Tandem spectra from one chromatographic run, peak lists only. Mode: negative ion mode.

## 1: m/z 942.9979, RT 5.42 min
141.0164:36
223.0248:22
305.0144:15
305.0389:7
386.9926:7
387.0313:22
410.9760:15
410.9959:7
450.9815:15
492.9976:22
533.0011:15
574.9625:7
575.0063:22
575.9805:7
598.9612:15
614.9891:47
615.0204:15
636.0353:7
656.9566:15
656.9998:29
657.0250:7
680.9600:29
696.9814:83
697.9834:15
738.9725:15
739.0298:15
762.9261:22
762.9727:29
778.9218:15
778.9806:100
779.0120:77
844.9559:22
844.9886:15
860.9150:15
860.9315:15
860.9810:36

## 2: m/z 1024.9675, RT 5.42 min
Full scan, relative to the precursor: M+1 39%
141.0248:40
223.0185:40
304.9997:20
305.0168:40
387.0313:60
469.0144:20
492.9945:20
574.9692:20
598.9441:20
614.9507:20
656.9926:40
657.0070:20
680.9417:20
696.9777:80
697.0074:60
738.9688:20
738.9993:40
739.0146:40
739.0337:20
762.9417:80
778.9453:40
778.9845:80
779.0433:20
800.0397:20
801.0057:20
801.0416:20
844.9477:60
845.9691:20
860.9191:40
861.0057:100
861.0387:40
861.9914:20
926.9760:40
942.9805:60
943.0150:40
1024.9630:40

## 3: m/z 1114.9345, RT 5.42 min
141.0181:13
305.0218:19
387.0258:13
469.0327:13
680.9270:6
786.9108:6
868.9030:31
868.9609:19
950.8542:6
950.9409:55
950.9843:13
951.8901:13
951.9335:13
1032.8551:12
1032.9183:100
1033.8986:6
1033.9302:13
1033.9437:6
1114.9181:35
1114.9509:45

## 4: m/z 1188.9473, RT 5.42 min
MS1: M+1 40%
141.0181:10
223.0185:10
305.0095:10
305.0267:21
387.0258:21
762.9611:10
779.0041:10
844.9600:21
860.9975:10
926.9076:10
926.9418:21
926.9889:31
942.8813:10
942.9201:21
942.9762:21
943.0193:10
965.0319:21
1008.8992:10
1008.9572:41
1008.9974:31
1024.8506:10
1024.8866:10
1024.9585:80
1024.9900:21
1032.8777:10
1062.9479:21
1090.9513:31
1106.9236:100
1128.9719:21
1129.0286:10
1144.9719:10
1188.9480:56

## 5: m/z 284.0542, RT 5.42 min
106.0397:33
107.0463:33
202.0484:100

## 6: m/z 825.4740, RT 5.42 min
141.0181:60
223.0122:20
246.9741:20
305.0144:40
305.0242:20
328.9795:100
345.0097:60
387.0175:40
410.9788:60
411.0130:40
492.9976:20
579.0262:20
616.9630:20
712.9490:20
822.8341:20

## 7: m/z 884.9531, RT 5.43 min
141.0198:50
345.0071:50
474.0887:25
556.9288:50
580.0749:25
598.9475:25
638.9232:100
638.9587:75
639.0298:25
680.9637:50
720.9515:100
762.9766:25
802.9516:75
802.9994:25
825.4399:100
825.4682:100
826.4293:25
884.9602:25

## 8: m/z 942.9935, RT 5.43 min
59.0159:8
141.0164:28
223.0122:8
223.0227:12
305.0242:12
306.0140:4
387.0147:8
387.0341:8
410.9674:4
434.9357:4
468.9962:4
469.0296:4
492.9726:4
516.9396:4
532.9882:12
574.9995:8
598.9647:17
598.9819:8
614.9856:44
656.9890:8
657.0034:8
680.9417:21
696.9036:4
696.9703:100
697.9686:4
698.0057:8
719.0362:4
739.0107:8
762.9532:30
762.9804:21
778.9374:8
778.9806:40
844.9395:8
844.9804:21
860.9727:12
861.0057:17

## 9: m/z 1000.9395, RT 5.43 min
141.0164:8
305.0168:4
328.9999:4
410.9674:8
469.0205:4
492.9758:4
493.0007:12
551.0222:4
574.9860:69
575.0265:12
590.9618:8
590.9994:4
612.0586:4
633.0338:8
656.9926:62
657.9943:4
664.7300:4
672.9645:16
680.9380:4
696.9481:4
715.0403:4
736.6901:4
738.9916:100
739.9890:8
740.0272:4
754.9133:4
754.9789:27
755.9792:4
762.9532:8
820.9931:54
836.9774:34
837.0222:16
902.9876:20
903.0425:12
918.9464:12
918.9847:16

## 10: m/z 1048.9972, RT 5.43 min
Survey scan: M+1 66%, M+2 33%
59.0170:50
141.0148:75
223.0269:50
305.0144:25
387.0313:25
469.0205:25
551.0156:25
574.9760:25
575.0029:25
640.0816:25
656.9962:50
672.9791:25
720.9440:25
721.0949:25
738.9955:100
739.0184:25
754.9789:25
755.0137:25
762.9572:25
786.8990:25
786.9424:25
802.9038:25
802.9516:100
820.9730:25
821.0012:25
825.0565:25
836.9734:50
868.9236:25
884.9476:100
884.9853:75
926.9247:25
926.9675:50
929.1805:25
950.9236:50
966.9491:100
967.9237:25

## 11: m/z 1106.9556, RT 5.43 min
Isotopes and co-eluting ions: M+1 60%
141.0181:46
305.0168:31
387.0258:46
469.0418:15
551.0353:31
574.9860:15
680.9454:46
738.9688:15
762.9611:31
762.9843:31
778.9609:15
802.9197:15
844.9150:15
844.9559:76
845.0008:31
845.9487:15
845.9814:15
860.9769:76
861.0140:31
903.0383:31
926.9504:76
926.9846:46
927.9603:31
942.9201:31
942.9589:61
943.0064:31
965.0363:31
1008.8947:31
1008.9438:46
1008.9661:100
1009.9840:31
1024.8911:31
1024.9451:90
1024.9900:46
1025.0305:31
1047.0563:31

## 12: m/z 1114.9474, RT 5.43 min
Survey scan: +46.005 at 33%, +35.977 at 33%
141.0148:37
223.0143:12
305.0144:25
305.0316:12
387.0230:25
469.0236:25
551.0320:12
786.9069:12
786.9464:12
868.8781:25
868.9361:37
891.0820:12
950.8716:25
950.9236:72
951.8988:12
951.9465:12
1032.9138:82
1032.9409:100
1033.9031:12
1033.9573:12

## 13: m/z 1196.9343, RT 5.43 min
141.0131:9
305.0267:9
469.0266:5
868.8822:5
868.9361:9
950.9149:14
950.9496:9
950.9669:9
950.9973:5
951.9291:5
1032.9183:35
1032.9861:9
1114.8806:14
1114.9135:35
1114.9463:100
1115.9083:9
1115.9506:9
1155.9241:5
1155.9719:5

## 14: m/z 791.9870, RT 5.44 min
59.0160:19
141.0165:100
223.0102:6
223.0291:6
246.9808:43
286.9656:6
305.0170:6
328.9745:12
328.9898:12
462.9966:6
486.0278:6
786.9191:12
787.9601:6

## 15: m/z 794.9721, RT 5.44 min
141.0148:100
246.9742:33
410.9847:33
450.9877:67
451.9908:33
466.9385:33
467.0357:33
532.9786:100
532.9949:33
548.9628:67
548.9859:67
549.0057:33
550.0729:33
574.9930:33
614.9720:67
630.9182:33
630.9606:100
653.2167:33
712.9343:33
712.9644:33
792.4313:33

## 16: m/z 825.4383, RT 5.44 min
141.0165:2
305.0194:2
387.0343:2
410.9819:2
497.0025:2
580.0447:2
795.4205:2
795.4364:2
822.8668:2
825.4444:100

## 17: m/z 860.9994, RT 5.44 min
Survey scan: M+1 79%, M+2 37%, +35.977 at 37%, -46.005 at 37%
59.0138:4
141.0148:12
305.0096:4
328.9720:4
368.9749:4
387.0204:4
410.9819:12
450.9727:12
492.9791:12
516.9526:8
516.9654:8
532.9949:29
555.0306:4
574.9796:16
575.0267:4
598.9547:12
598.9753:4
614.9267:4
614.9929:65
615.9655:4
637.0318:4
656.9713:4
656.9965:16
678.9598:4
680.9457:20
680.9567:8
681.9617:4
696.9855:100
734.9410:4
738.9844:4
762.9653:8
762.9886:4
778.9535:12
778.9849:16
825.4363:16
826.4055:8

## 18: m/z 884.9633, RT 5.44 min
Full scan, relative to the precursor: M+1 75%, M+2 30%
59.0127:33
141.0165:67
223.0228:33
305.0219:33
410.9847:100
450.9787:33
475.0746:33
492.9791:33
497.0464:33
556.0673:33
574.9863:33
579.0468:33
615.0034:100
638.9164:67
638.9341:100
639.0834:33
639.9504:33
661.0655:67
680.9384:33
696.9632:33
720.9255:100
720.9594:67
778.9496:33
802.9719:100
803.0037:33
803.9158:33
803.9677:33
825.3879:33
825.4404:67
825.4565:67
826.4338:33
861.4473:33

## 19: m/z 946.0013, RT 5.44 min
141.0165:100
223.0270:33
455.0131:33
469.0146:33
469.0390:33
493.0072:33
536.9990:33
537.0153:67
618.0247:33
619.0102:33
656.9965:67
696.9632:33
700.0158:33
700.0567:67
701.0088:33
701.0423:33
720.9519:33
721.9482:33
780.9038:33
782.0076:67
803.9796:33
825.4202:33
845.9573:33
863.9525:33
864.0599:67
886.4284:33

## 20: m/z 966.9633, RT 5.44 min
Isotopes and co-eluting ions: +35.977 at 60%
141.0165:55
387.0232:18
469.0238:18
476.0429:18
556.9324:18
638.9484:36
638.9697:36
661.0546:18
680.9457:18
720.8915:18
720.9142:18
720.9443:73
720.9594:55
738.9805:18
762.9692:36
786.9073:36
802.9600:100
803.9318:18
844.9522:18
884.9021:55
884.9815:90
884.9982:18
885.9641:36
966.9758:55

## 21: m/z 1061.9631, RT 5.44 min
141.0165:100
223.0207:50
305.0219:50
469.0359:25
551.0191:25
551.0389:25
633.0518:25
715.0594:25
720.9632:25
800.0202:25
815.9846:50
816.0087:25
897.9914:50
979.9965:25

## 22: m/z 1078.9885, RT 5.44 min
48.0650:8
59.0106:16
141.0132:100
223.0186:25
305.0268:51
387.0011:8
387.0204:16
388.0024:8
388.0384:8
469.0238:8
794.9529:16
794.9807:8
854.9969:25
876.9739:8
876.9906:8
955.9614:8
958.9135:8
958.9396:16
1018.9667:16

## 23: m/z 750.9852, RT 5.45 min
59.0149:29
141.0165:100
142.0178:19
223.0207:19
246.9874:29
247.9778:10
305.0072:10
328.9847:10
362.9778:19
444.9831:19
526.9846:19
608.9758:10
633.2816:10
661.3148:10
663.2964:10
707.3214:10

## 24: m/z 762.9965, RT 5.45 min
59.0127:12
141.0232:30
223.0186:6
352.9370:6
387.0066:6
434.9535:53
435.1527:6
435.9651:12
516.9462:54
598.9512:100
599.9558:6
680.9603:24
681.9470:6

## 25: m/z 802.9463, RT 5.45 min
59.0149:22
141.0165:33
415.0483:11
434.9505:33
474.9337:11
497.0370:11
516.9462:11
540.9167:22
556.9059:11
556.9357:33
579.0434:22
579.0536:11
598.9374:33
598.9615:33
599.9489:11
622.9038:11
638.8951:11
638.9271:33
638.9590:100
661.0510:11
680.9640:22
720.9330:22
743.0848:11

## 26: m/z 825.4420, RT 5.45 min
141.0165:100
305.0170:50
497.0714:50
498.0462:50
498.0713:50
555.2922:50
580.0718:50
608.9724:50
662.0305:50
822.8466:50

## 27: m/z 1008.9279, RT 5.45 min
51.9647:3
59.0106:7
141.0148:47
223.0207:10
305.0194:7
387.0260:7
387.0398:3
516.9526:3
551.0191:3
598.9374:7
598.9581:3
633.0023:3
680.9493:31
680.9750:21
760.5840:3
762.9692:73
763.9437:7
813.0251:3
825.3959:3
825.4323:44
826.4216:3
844.8705:3
844.9604:100
845.9532:7
845.9818:7
926.8695:3
926.9893:87
927.9393:3
927.9735:7
1008.9220:7

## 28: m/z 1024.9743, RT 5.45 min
141.0148:34
223.0249:23
305.0317:23
387.0177:11
410.9990:11
598.9374:11
614.9615:11
656.9785:11
680.9420:34
680.9713:23
696.9892:57
697.0337:23
738.9882:11
739.0378:23
762.9342:23
762.9653:45
778.9417:23
778.9849:100
821.0258:23
825.4484:23
825.4767:34
844.9032:23
844.9563:45
845.9409:23
845.9981:23
860.9196:34
860.9649:34
860.9814:34
861.0143:57
898.9854:23
926.9594:45
926.9764:64
927.0192:23
942.9291:34
942.9594:34
943.0198:34

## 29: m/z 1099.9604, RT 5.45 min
59.0149:33
141.0165:67
305.0194:67
387.0204:67
469.0268:33
551.0422:67
680.9530:33
680.9897:33
690.0916:33
691.0331:33
715.0256:33
762.9808:67
772.0783:33
772.1057:67
797.0422:33
821.9762:33
844.9604:67
854.0851:67
854.1138:33
854.9518:33
876.9573:67
876.9948:67
919.9779:33
920.9669:33
926.9380:100
927.0150:33
935.9350:33
935.9608:33
936.0768:33
936.1113:33
936.9885:33
937.0487:33
958.9918:100
1008.9711:67
1040.9819:67
1090.9425:67

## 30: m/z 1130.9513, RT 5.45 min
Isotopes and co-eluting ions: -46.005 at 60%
141.0132:40
223.0165:20
720.0995:20
803.0595:20
868.9241:40
884.9313:40
884.9564:60
884.9899:20
907.0673:20
926.9465:20
926.9850:20
950.8981:20
950.9241:20
950.9544:20
951.1190:20
966.8752:20
966.9451:80
966.9801:100
967.9023:20
1008.9354:20
1032.9143:60
1032.9640:40
1048.8444:20
1048.9399:80
1049.0082:40
1049.1083:20
1049.9141:20
1049.9915:40
1112.9630:40
1130.9420:100
1130.9657:60

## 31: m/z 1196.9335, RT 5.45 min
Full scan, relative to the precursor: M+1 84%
141.0132:20
305.0268:20
387.0177:10
786.9427:20
950.9111:30
950.9501:20
951.0627:10
973.0983:10
1032.8872:20
1032.9414:86
1085.9127:10
1114.9421:100
1114.9703:89
1136.5770:10
1155.8768:10
1155.9485:10
1156.4454:10

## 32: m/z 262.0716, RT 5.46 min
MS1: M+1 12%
59.0149:19
63.9667:19
72.0037:9
72.0144:28
74.0232:9
78.9866:19
93.0426:19
106.0441:9
107.0536:19
119.0570:28
141.0132:9
163.0434:100
180.0639:46
202.0525:9

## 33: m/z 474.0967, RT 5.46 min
59.0116:10
119.0463:10
141.0165:40
146.0837:64
163.0362:10
180.0658:10
228.0832:100
229.0306:10
248.9944:10
249.9354:10
267.0735:10
287.0584:10
311.0788:20
333.0470:10

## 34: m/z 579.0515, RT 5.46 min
141.0199:67
146.0837:67
169.0143:100
228.0450:33
228.0853:67
333.0392:33
355.0414:33
415.0454:33
416.0565:33
437.1659:33
497.0464:33

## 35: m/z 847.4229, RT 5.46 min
141.0182:3
387.0149:3
638.9200:6
682.9639:3
683.9630:3
817.4061:16
817.4262:22
818.4389:3
829.3932:6
829.4175:10
829.4540:3
847.4292:100

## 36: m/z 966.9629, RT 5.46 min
59.0116:20
141.0165:80
223.0165:20
305.0121:20
305.0244:20
388.0218:20
557.0817:20
638.9626:60
661.0655:20
680.9200:20
680.9603:20
704.9056:40
720.9142:60
720.9443:80
720.9632:40
743.0886:40
762.9575:20
786.9191:20
802.9122:60
802.9360:100
817.4142:40
829.4095:40
844.9685:20
847.4292:80
847.4619:40
848.4276:20
884.9146:60
884.9522:100
885.0358:20
885.9348:20
966.9626:40

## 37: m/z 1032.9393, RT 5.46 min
59.0127:10
141.0148:21
223.0144:10
305.0268:31
387.0315:21
541.0997:10
786.8994:42
786.9349:31
847.4047:21
847.4333:10
850.9547:10
868.8329:10
868.8826:31
868.9241:100
869.2016:10
913.3625:21
950.9197:52
950.9630:42
951.0020:10
951.9339:10
951.9686:10
1032.9504:31

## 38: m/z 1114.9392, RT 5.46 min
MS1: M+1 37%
91.9197:7
141.0182:29
223.0123:7
386.9984:7
786.9349:22
847.3965:7
847.4251:7
868.9199:29
868.9365:22
870.0013:7
913.3455:7
950.8677:14
950.9154:61
950.9630:7
951.0150:7
951.9339:14
952.0033:7
992.9361:7
994.9916:7
995.3640:7
1032.8285:7
1032.8917:36
1032.9188:100
1032.9866:14
1033.9126:7
1114.9327:49

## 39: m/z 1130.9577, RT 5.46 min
51.9627:25
141.0148:50
223.0228:25
387.0232:25
469.0146:25
786.9152:25
803.0914:25
868.9323:25
884.9021:25
884.9438:25
884.9773:25
926.9465:25
950.8634:25
950.9240:50
966.8971:25
966.9451:100
967.0107:25
1018.9443:25
1032.9369:50
1048.8762:25
1048.9036:75
1048.9855:100
1049.9686:25
1070.9713:25
1090.4506:25
1112.9443:25
1130.9514:75

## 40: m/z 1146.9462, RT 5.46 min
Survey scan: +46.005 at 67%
141.0182:40
223.0228:40
305.0219:40
551.0191:20
884.9355:20
884.9689:20
900.9244:20
900.9582:20
950.9370:20
964.9363:20
966.9539:40
982.9019:60
982.9503:60
982.9811:20
983.0164:20
984.0343:20
996.9428:20
1020.9368:20
1026.9078:20
1026.9529:20
1048.8717:40
1048.9399:40
1048.9718:80
1048.9990:20
1064.8596:20
1064.9009:40
1064.9376:100
1065.9788:20
1087.0289:20
1102.8840:20
1102.9353:20
1105.9099:20
1105.9613:40
1146.9321:80

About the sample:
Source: Homo sapiens
MS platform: ABI Sciex 6600 TripleTOF
Strain: PLC/PRF/5 (PLC) hepatocellular carcinoma cell line
Material: Cultured cells
Genotype: wild type
Sample: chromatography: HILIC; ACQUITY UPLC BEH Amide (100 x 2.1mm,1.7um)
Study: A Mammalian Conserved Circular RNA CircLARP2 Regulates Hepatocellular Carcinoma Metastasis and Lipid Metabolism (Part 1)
